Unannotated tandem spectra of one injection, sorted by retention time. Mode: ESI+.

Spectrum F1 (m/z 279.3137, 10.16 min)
219.1189 → 100
149.1346 → 87
205.1478 → 29
201.1893 → 11
167.1106 → 6
235.1792 → 4
223.2159 → 4

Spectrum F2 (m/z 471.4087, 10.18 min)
425.2094 → 100
453.2237 → 38
411.2191 → 24
407.1820 → 9
426.1826 → 9
412.1904 → 7
354.1144 → 7
312.1459 → 5
454.2741 → 4
372.1946 → 3

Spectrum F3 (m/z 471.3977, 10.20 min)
425.2615 → 100
453.2355 → 35
411.1760 → 20
407.2573 → 11
426.2214 → 9
312.0858 → 8
372.1813 → 6
365.2394 → 4

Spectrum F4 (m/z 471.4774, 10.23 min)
425.2299 → 100
411.2030 → 34
453.2187 → 29
426.2528 → 18
407.2070 → 14
354.2476 → 5
400.2859 → 5
372.1898 → 5
365.2057 → 4
312.1799 → 4
353.2069 → 3

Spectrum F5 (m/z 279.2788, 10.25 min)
149.1157 → 100
219.1194 → 86
205.1776 → 44
201.1738 → 13
167.1457 → 7
261.1125 → 4
223.1264 → 4

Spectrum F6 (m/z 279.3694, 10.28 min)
149.1306 → 100
219.1007 → 47
205.1198 → 45
204.8305 → 13
201.0936 → 8
251.1794 → 5
223.1483 → 5

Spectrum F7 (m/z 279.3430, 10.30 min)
149.0870 → 100
219.1653 → 73
205.1220 → 33
201.0688 → 14
204.8023 → 11
190.7746 → 8
255.8982 → 7
205.2642 → 7
233.1483 → 4
191.2107 → 4
258.7735 → 3

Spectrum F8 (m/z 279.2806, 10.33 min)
219.1644 → 100
149.1017 → 81
205.1032 → 35
201.0818 → 14
191.0199 → 5
204.8053 → 5
222.2088 → 4
215.2056 → 4
261.1402 → 4
243.0904 → 4

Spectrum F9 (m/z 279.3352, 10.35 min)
149.1395 → 100
219.1387 → 75
205.1062 → 58
201.0663 → 9
261.1519 → 7
243.1483 → 5
237.9295 → 5
215.1170 → 5
223.0335 → 4
191.1795 → 4

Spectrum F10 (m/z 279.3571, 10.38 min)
219.1101 → 100
149.1297 → 86
205.1582 → 29
201.1020 → 13
261.1138 → 5

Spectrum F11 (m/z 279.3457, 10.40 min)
149.1296 → 100
219.1350 → 67
205.1246 → 59
201.1409 → 27
236.1484 → 6

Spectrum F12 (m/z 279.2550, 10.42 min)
219.1245 → 100
149.1147 → 50
205.1323 → 40
201.1239 → 11
232.8981 → 4
197.1170 → 4
223.2420 → 3

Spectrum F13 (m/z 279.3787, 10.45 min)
149.0994 → 100
219.1292 → 98
205.0983 → 42
201.1287 → 24
261.1881 → 9
223.1170 → 7
205.2180 → 6
220.1479 → 4
164.2106 → 3
167.1654 → 3

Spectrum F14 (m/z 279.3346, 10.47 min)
149.1398 → 100
219.1240 → 94
205.1170 → 43
201.1026 → 18
261.2780 → 4

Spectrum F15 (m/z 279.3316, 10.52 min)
219.1238 → 100
149.1219 → 97
205.1369 → 64
201.1466 → 18
261.2744 → 7
204.0255 → 6
223.1793 → 4
204.8103 → 4
260.9297 → 3
121.1479 → 3

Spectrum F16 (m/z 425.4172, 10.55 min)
382.1665 → 100
407.2094 → 10
383.1785 → 10
294.1148 → 9
365.2116 → 9
336.1947 → 4
364.1411 → 3

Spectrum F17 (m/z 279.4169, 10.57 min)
149.1317 → 100
219.0797 → 52
205.1161 → 32
201.0987 → 20
191.2427 → 9
167.1791 → 7
250.8982 → 6
223.1625 → 5
150.1484 → 4
261.1989 → 3

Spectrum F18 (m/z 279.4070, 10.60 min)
149.1313 → 100
219.1507 → 77
205.1507 → 46
201.1672 → 26
167.0858 → 4
225.1797 → 3

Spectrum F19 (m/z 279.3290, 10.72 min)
219.1402 → 100
149.1256 → 54
205.1059 → 16
201.1226 → 13
223.1377 → 6
204.0855 → 4

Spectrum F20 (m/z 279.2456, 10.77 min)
219.0878 → 100
149.1120 → 51
205.1481 → 30
223.1417 → 12
243.3039 → 5
201.1003 → 4
261.1375 → 3
173.0235 → 3

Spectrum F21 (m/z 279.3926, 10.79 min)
219.1596 → 100
149.1059 → 79
205.1319 → 36
201.1361 → 15
261.2313 → 4
223.1090 → 4

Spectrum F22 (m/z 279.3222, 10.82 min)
149.1022 → 100
219.1174 → 67
205.1185 → 39
201.1941 → 15
223.1471 → 4
167.1329 → 4
215.2419 → 3

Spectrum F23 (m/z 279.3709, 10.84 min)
219.1448 → 100
149.1270 → 86
205.1320 → 38
200.9838 → 8
237.1488 → 4
166.9919 → 3

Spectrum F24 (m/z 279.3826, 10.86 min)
219.1218 → 100
149.1342 → 51
205.1224 → 39
235.1483 → 4
201.1784 → 3

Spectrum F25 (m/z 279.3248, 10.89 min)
149.1367 → 100
219.1190 → 98
205.1548 → 64
201.0960 → 30
204.8432 → 18
223.2117 → 7
237.2104 → 5
248.1792 → 5
215.2109 → 5
237.8703 → 4

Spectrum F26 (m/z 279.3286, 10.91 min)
219.1305 → 100
149.1074 → 59
205.1876 → 34
201.1429 → 11
167.1126 → 8
214.2110 → 4

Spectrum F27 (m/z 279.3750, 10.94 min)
149.1251 → 100
219.1516 → 80
205.0719 → 51
201.0709 → 17
205.2315 → 11
223.0917 → 4
237.9305 → 4
191.1814 → 4
243.2620 → 3

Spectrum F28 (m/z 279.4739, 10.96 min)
219.1170 → 100
149.1197 → 71
205.1347 → 38
201.1289 → 20
243.1907 → 5
150.1637 → 3

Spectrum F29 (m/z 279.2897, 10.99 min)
149.1199 → 100
219.1342 → 87
205.1535 → 26
261.2606 → 8
201.1589 → 7
173.1542 → 7
170.2108 → 5
200.9373 → 4
251.1169 → 3

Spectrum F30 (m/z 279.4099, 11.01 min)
219.1190 → 100
149.1371 → 76
205.1154 → 34
201.1313 → 20
221.2639 → 4

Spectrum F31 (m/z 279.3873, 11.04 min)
219.1352 → 100
149.1255 → 91
205.1303 → 71
201.0880 → 26
204.7807 → 6
201.2238 → 5

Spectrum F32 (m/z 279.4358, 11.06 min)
219.1095 → 100
149.1632 → 81
205.1324 → 44
201.1056 → 18
261.0610 → 4
138.9921 → 3
233.2093 → 3

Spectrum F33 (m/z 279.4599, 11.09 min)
149.1083 → 100
219.1562 → 61
205.1565 → 38
201.0807 → 10
223.0544 → 3

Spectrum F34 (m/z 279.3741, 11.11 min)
219.1117 → 100
149.1018 → 95
205.1401 → 29
201.1194 → 14
191.0801 → 7
236.9605 → 4
261.2731 → 3

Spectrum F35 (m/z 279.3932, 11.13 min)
149.0985 → 100
219.1449 → 88
205.1526 → 69
201.1047 → 18
189.1212 → 7
223.1401 → 5
191.2104 → 5

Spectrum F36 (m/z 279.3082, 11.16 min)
219.1288 → 100
149.1198 → 84
205.1168 → 53
201.0906 → 7
261.2729 → 4

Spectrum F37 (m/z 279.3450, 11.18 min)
219.1400 → 100
149.1204 → 66
205.1579 → 26
201.0953 → 20

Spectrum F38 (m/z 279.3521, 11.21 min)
149.1260 → 100
219.0936 → 42
205.0973 → 39
201.0792 → 14
223.1004 → 6
219.1892 → 5
167.2105 → 5
260.2422 → 4

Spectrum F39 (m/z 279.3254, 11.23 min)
219.1296 → 100
149.1076 → 91
205.1367 → 63
201.1445 → 16
204.8167 → 4
215.1795 → 4

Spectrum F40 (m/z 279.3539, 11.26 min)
149.1640 → 100
219.1297 → 72
205.1102 → 60
201.1459 → 13
260.2108 → 10
220.1481 → 7
179.1484 → 7
255.9605 → 6
223.1217 → 4

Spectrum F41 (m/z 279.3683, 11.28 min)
149.1288 → 100
219.1399 → 99
205.1061 → 61
201.1406 → 17
262.2211 → 5
219.9295 → 4
237.9607 → 4
204.1514 → 3

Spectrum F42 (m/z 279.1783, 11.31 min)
219.1492 → 100
149.1366 → 95
205.1311 → 49
201.1007 → 23
261.1718 → 4
223.1795 → 4

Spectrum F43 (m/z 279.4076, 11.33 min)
149.1245 → 100
219.1058 → 65
205.0990 → 64
201.2205 → 11
238.0857 → 11
222.9922 → 8
243.1483 → 7
220.2416 → 4
261.0123 → 3

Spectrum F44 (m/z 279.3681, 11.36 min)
219.0861 → 100
149.1077 → 50
205.1461 → 21
201.1370 → 4
261.1702 → 4

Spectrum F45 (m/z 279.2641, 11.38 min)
149.1112 → 100
219.1448 → 82
205.1632 → 42
201.0655 → 6
167.1793 → 5
223.2419 → 3

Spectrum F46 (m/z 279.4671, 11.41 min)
219.1389 → 100
149.1216 → 95
205.0878 → 64
201.0659 → 8
255.8043 → 5
150.1675 → 4
238.0544 → 4
223.0777 → 4
256.0355 → 3
159.1477 → 3

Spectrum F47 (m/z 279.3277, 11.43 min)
149.1146 → 100
219.1199 → 92
205.1164 → 44
201.1682 → 20
223.1234 → 8
215.2418 → 5
238.0762 → 4

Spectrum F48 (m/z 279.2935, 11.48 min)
219.1212 → 100
149.0970 → 90
205.1480 → 36
201.1368 → 8
191.2420 → 4
173.0428 → 3
277.7158 → 3

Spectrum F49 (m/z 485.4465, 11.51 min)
439.2663 → 100
467.2684 → 34
425.2384 → 24
440.2090 → 16
421.2536 → 10
312.1230 → 8
468.1742 → 6
372.2206 → 5
426.2339 → 4
379.1868 → 4
354.1997 → 4
367.3129 → 3

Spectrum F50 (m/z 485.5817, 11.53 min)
439.2539 → 100
425.2321 → 27
467.2545 → 22
440.2998 → 16
421.2747 → 13
468.2366 → 9
312.1235 → 7
426.2508 → 6
372.1820 → 6
422.2238 → 4
354.1272 → 4

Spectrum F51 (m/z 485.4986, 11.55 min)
439.2512 → 100
467.2465 → 43
425.2225 → 30
440.2751 → 20
421.2068 → 11
312.1342 → 11
372.1937 → 7
379.2004 → 7
468.2628 → 5
426.2004 → 5
354.1946 → 4
422.2189 → 4
368.2371 → 4
367.1593 → 3

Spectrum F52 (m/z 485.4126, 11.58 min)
439.2196 → 100
467.2347 → 22
425.2082 → 16
440.2895 → 13
421.2528 → 9
312.1435 → 5
426.2408 → 4
468.2438 → 4
372.2279 → 3
379.1869 → 3

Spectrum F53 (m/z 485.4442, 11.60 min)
439.2592 → 100
425.2666 → 32
467.2208 → 26
440.2271 → 16
421.2163 → 8
426.2071 → 5
380.2039 → 4
422.2692 → 4
367.1739 → 4
450.1974 → 4
312.1528 → 3

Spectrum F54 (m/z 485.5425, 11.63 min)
439.2448 → 100
467.2387 → 27
440.2421 → 26
425.2350 → 21
421.2196 → 10
422.2345 → 7
379.2179 → 7
354.1294 → 6
312.1060 → 6
426.1463 → 4
468.2554 → 3

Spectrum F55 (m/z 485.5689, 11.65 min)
439.2398 → 100
467.2779 → 31
425.2245 → 26
421.2002 → 14
440.2092 → 14
426.2518 → 6
354.1448 → 4
378.2421 → 4
312.1064 → 4
372.1905 → 3

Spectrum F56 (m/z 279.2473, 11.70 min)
149.0974 → 100
219.1346 → 84
205.1339 → 37
201.1734 → 13
223.1736 → 4
191.1229 → 3
166.9916 → 3

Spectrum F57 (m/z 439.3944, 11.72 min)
382.1516 → 100
294.1145 → 18
365.1618 → 12
421.2305 → 10
383.1481 → 8
364.2258 → 3
350.2399 → 3

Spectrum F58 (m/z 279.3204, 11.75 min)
219.0984 → 100
149.1139 → 88
205.1005 → 42
201.1609 → 14
261.1015 → 8
167.0857 → 5
173.0857 → 4

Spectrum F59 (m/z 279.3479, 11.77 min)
219.1107 → 100
149.1295 → 63
205.1335 → 35
201.1172 → 8
261.1686 → 4

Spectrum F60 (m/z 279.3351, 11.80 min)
149.0943 → 100
219.1382 → 82
205.1027 → 39
201.0532 → 9
261.0543 → 5
261.3134 → 4
223.2022 → 4

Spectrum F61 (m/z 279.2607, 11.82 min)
219.1110 → 100
149.1168 → 91
205.1456 → 45
173.2107 → 7
201.0621 → 5

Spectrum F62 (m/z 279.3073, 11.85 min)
219.1104 → 100
149.1359 → 61
205.1527 → 37
201.1364 → 14
204.7663 → 4
233.1800 → 3
237.1795 → 3

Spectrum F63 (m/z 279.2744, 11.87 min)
219.1436 → 100
149.1190 → 88
205.1619 → 26
201.1536 → 20
223.1692 → 9

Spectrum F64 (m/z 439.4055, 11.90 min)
382.1660 → 100
383.1751 → 15
294.1202 → 15
365.1158 → 11
421.2150 → 10
379.2347 → 4

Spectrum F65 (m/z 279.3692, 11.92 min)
219.1059 → 100
149.1354 → 83
205.0986 → 36
201.1028 → 11

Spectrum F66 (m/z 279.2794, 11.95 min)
149.1398 → 100
219.1440 → 67
205.1051 → 28
201.0267 → 13

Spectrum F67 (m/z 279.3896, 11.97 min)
219.1262 → 100
149.1246 → 77
205.1480 → 51
201.1426 → 15
261.2106 → 5
243.2381 → 4

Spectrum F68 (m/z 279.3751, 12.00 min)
149.1086 → 100
219.1107 → 74
201.0874 → 20
205.1262 → 12
261.2969 → 3

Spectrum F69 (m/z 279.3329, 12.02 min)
219.1287 → 100
149.1252 → 61
205.1096 → 28
258.1819 → 8
201.1291 → 7
177.1170 → 6
197.1793 → 6
159.1794 → 4

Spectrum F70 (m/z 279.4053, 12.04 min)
219.1472 → 100
149.0702 → 78
205.0615 → 53
201.1268 → 13
243.2126 → 6
261.2277 → 5
191.1185 → 3

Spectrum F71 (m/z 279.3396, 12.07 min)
219.1424 → 100
149.1375 → 88
205.0898 → 51
201.0846 → 13
261.0934 → 6
243.2735 → 5

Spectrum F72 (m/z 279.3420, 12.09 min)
149.1248 → 100
219.1467 → 85
205.0936 → 41
201.1387 → 12
223.1642 → 9
261.2224 → 4
197.0858 → 3
243.1971 → 3

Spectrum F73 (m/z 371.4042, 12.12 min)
129.1643 → 100
147.1618 → 61
259.2799 → 41
241.2529 → 18
355.1970 → 7
354.1483 → 4
110.8611 → 4
240.8677 → 4

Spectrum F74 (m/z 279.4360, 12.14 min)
219.1145 → 100
149.1080 → 91
205.1288 → 53
201.0804 → 10
255.9922 → 5

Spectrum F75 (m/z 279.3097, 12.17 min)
219.1397 → 100
149.0751 → 52
205.1306 → 40
201.1177 → 9
204.2062 → 5
261.2235 → 3

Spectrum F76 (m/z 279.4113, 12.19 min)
219.1322 → 100
149.1258 → 58
205.1098 → 36
201.0831 → 12
223.1621 → 4

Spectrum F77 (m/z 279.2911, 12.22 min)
219.1568 → 100
149.1172 → 78
205.1196 → 39
201.1010 → 23

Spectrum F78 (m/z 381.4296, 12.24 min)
261.1602 → 100
243.1686 → 96
197.1714 → 65
215.1841 → 56
275.2571 → 33
199.2132 → 31
187.2188 → 29
181.2008 → 28
201.1796 → 25
225.1932 → 22
163.2010 → 19
157.2009 → 16
135.1427 → 15
279.1864 → 14

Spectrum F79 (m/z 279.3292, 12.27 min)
219.1511 → 100
149.1065 → 88
205.1211 → 31
201.1136 → 14
201.9920 → 5
243.0303 → 5
260.1794 → 4
251.1169 → 3
229.2733 → 3
196.2106 → 3

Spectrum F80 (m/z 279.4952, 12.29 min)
219.1250 → 100
149.1362 → 72
205.1365 → 30
201.1135 → 15
191.1323 → 7
223.1814 → 4

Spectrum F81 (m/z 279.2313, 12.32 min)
219.1362 → 100
149.0997 → 79
205.1711 → 24
201.0817 → 15
223.1523 → 5
247.2422 → 4
187.1482 → 4
172.9920 → 4

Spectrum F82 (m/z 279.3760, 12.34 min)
149.1293 → 100
219.0994 → 83
205.1335 → 39
201.1794 → 12
263.2732 → 8
223.1043 → 6
261.2623 → 4
191.0252 → 3

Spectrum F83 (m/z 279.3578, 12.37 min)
219.1150 → 100
149.1205 → 80
205.1049 → 28
201.1491 → 15
241.3044 → 3

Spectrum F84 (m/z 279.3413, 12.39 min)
149.1239 → 100
219.0961 → 96
205.1004 → 44
201.0515 → 18
217.1169 → 4
167.1266 → 4

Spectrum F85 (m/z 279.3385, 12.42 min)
219.1280 → 100
149.1597 → 98
205.0563 → 36
205.2448 → 15
201.0278 → 12
223.1430 → 8
191.1793 → 7
235.0231 → 5
234.2107 → 4
263.3041 → 3

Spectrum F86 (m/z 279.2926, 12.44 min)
219.1338 → 100
149.1177 → 55
205.0797 → 35
201.1495 → 14
191.0590 → 5
205.2143 → 4

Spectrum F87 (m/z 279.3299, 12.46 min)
219.1246 → 100
149.1179 → 72
205.1361 → 32
201.0807 → 12
168.1802 → 4

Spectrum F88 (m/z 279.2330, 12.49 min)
149.1219 → 100
219.1263 → 98
205.0499 → 27
201.0839 → 12
171.2016 → 6
205.2566 → 5
261.1621 → 4

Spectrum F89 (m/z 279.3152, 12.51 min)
219.1435 → 100
149.1369 → 90
205.0818 → 42
201.1138 → 9
189.1794 → 6
145.0859 → 5
223.1819 → 4

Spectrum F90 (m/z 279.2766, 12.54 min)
149.1348 → 100
219.1281 → 71
201.1447 → 35
205.1274 → 22
187.1794 → 6
223.1714 → 5
261.3167 → 5
173.0546 → 4

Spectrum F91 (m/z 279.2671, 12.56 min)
219.1241 → 100
149.1044 → 86
205.1126 → 25
201.1082 → 16
191.2077 → 5
249.2731 → 5
232.2103 → 3

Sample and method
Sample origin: Chlosyne lacinia
Preparation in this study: Freeze-dried samples extracted with MeOH:H2O 7:3 with hydrocortisone internal standard; C18 column, water/acetonitrile with 0.1% formic acid gradient; Bruker amaZon SL ion trap, positive mode.
This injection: extract: methanol:water 7:3; method: positive mode, ion trap
Dataset: C.lacinia e T. diversifolia
Keywords: LC-MS, Chlosyne lacinia, Tithonia diversifolia
Accession: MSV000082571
